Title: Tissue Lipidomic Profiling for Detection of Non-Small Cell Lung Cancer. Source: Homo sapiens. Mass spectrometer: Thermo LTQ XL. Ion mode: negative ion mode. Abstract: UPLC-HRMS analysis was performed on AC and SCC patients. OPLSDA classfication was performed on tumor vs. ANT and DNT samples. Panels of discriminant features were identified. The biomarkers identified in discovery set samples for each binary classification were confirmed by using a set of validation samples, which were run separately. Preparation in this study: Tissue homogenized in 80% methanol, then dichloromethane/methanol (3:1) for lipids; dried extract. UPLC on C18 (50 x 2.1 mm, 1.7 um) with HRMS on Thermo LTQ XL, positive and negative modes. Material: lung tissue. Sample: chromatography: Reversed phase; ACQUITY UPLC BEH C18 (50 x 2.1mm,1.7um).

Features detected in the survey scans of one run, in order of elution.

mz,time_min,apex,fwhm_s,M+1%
634.6138,14.05,4.4e5,6,54
240.0587,14.05,4.3e5,5,-
241.0564,14.05,4.0e5,5,-
724.6493,14.05,3.6e5,5,43
166.0396,14.05,3.2e5,5,-
315.0754,14.05,2.9e5,5,-
863.6776,14.05,2.7e5,8,56
719.6320,14.05,1.9e5,5,-
150.0081,14.05,1.9e5,5,-
814.6903,14.05,1.5e5,6,-
151.0054,14.05,1.4e5,5,-
1009.6828,14.05,1.3e5,5,-
298.0468,14.05,1.1e5,8,-
700.9093,14.05,1.1e5,23,-
824.6809,14.05,1.0e5,5,-
794.5982,14.05,9.5e4,6,-
299.0443,14.05,8.9e4,7,-
924.7089,14.07,5.2e5,5,59
848.6767,14.07,5.0e5,7,62
762.5281,14.07,4.0e5,6,51
121.0395,14.07,1.7e5,156,-
840.6524,14.07,1.1e5,6,-
145.0496,14.07,9.8e4,27,-
710.6318,14.09,9.6e5,6,-
547.1467,14.09,4.4e5,57,-
852.6505,14.09,2.5e5,3,-
1126.7404,14.09,2.4e5,6,50
852.6106,14.09,1.2e5,7,-
373.1418,14.09,1.1e5,15,-
370.1405,14.11,9.0e5,17,-
858.7056,14.11,7.8e5,6,-
778.6190,14.11,6.1e5,5,55
700.6016,14.11,4.3e5,6,43
727.6220,14.11,3.5e5,5,33
1152.7565,14.11,2.1e5,6,79
992.7200,14.11,1.8e5,6,50
878.6273,14.11,1.5e5,6,59
903.7209,14.11,1.3e5,5,64
107.0238,14.11,1.3e5,23,-
966.7031,14.11,1.2e5,6,84
